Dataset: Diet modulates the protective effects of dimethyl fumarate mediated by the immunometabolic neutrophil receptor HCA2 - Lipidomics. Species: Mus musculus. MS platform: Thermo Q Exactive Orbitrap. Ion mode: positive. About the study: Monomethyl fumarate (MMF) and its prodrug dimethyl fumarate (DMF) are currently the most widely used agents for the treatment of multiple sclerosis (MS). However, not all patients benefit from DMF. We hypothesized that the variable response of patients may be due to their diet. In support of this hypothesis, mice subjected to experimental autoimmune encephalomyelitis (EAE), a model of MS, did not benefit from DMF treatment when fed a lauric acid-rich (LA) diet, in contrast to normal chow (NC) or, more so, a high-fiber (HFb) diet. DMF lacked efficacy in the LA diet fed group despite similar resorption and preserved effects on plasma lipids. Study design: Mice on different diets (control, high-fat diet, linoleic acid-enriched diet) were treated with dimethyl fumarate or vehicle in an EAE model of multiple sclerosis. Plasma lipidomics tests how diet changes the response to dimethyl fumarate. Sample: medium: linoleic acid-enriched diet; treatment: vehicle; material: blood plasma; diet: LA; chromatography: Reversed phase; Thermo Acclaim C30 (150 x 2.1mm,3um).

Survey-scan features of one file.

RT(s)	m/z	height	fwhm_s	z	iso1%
669	262.085	2.0e6	13	-	-
669	269.847	1.8e6	16	-	-
669	262.196	1.6e6	13	-	-
673	1975.977	7.9e6	13	2	209
673	2774.071	7.0e6	13	1	65
673	2773.560	6.5e6	13	1	87
673	1530.140	5.6e6	16	-	-
673	2762.581	4.3e6	16	1	140
673	2378.259	4.1e6	16	-	-
673	786.830	3.8e6	23	-	-
673	2377.757	3.2e6	35	-	-
673	2776.563	2.3e6	19	-	-
673	2386.754	1.4e6	16	-	-
676	2379.769	1.3e7	16	-	-
676	1583.185	8.8e6	26	2	156
676	1986.965	6.7e6	16	2	216
676	744.557	5.4e6	16	-	-
676	1190.391	4.9e6	27	2	137
676	1561.196	4.9e6	20	1	41
676	2393.276	4.9e6	19	-	-
676	797.589	3.2e6	60	2	97
676	2368.259	3.1e6	19	-	-
676	787.184	2.2e6	19	-	-
678	1594.675	1.1e7	20	1	94
678	2372.769	7.3e6	19	-	-
678	1974.469	2.0e6	23	-	-
678	2021.467	1.8e6	13	1	99
682	1576.125	8.0e6	11	1	107
682	1651.170	5.9e6	13	1	106
682	1585.650	5.1e6	11	1	65
682	1579.141	3.4e6	13	1	126
682	2395.746	3.3e6	20	-	-
682	790.531	3.0e6	14	-	-
682	1991.958	2.3e6	16	-	-
682	1629.171	1.9e6	18	-	-
682	1529.142	1.6e6	13	-	-
682	637.553	1.5e6	11	-	-
682	735.568	1.4e6	14	-	-
682	732.552	1.3e6	83	-	-
682	769.591	9.6e5	14	-	-
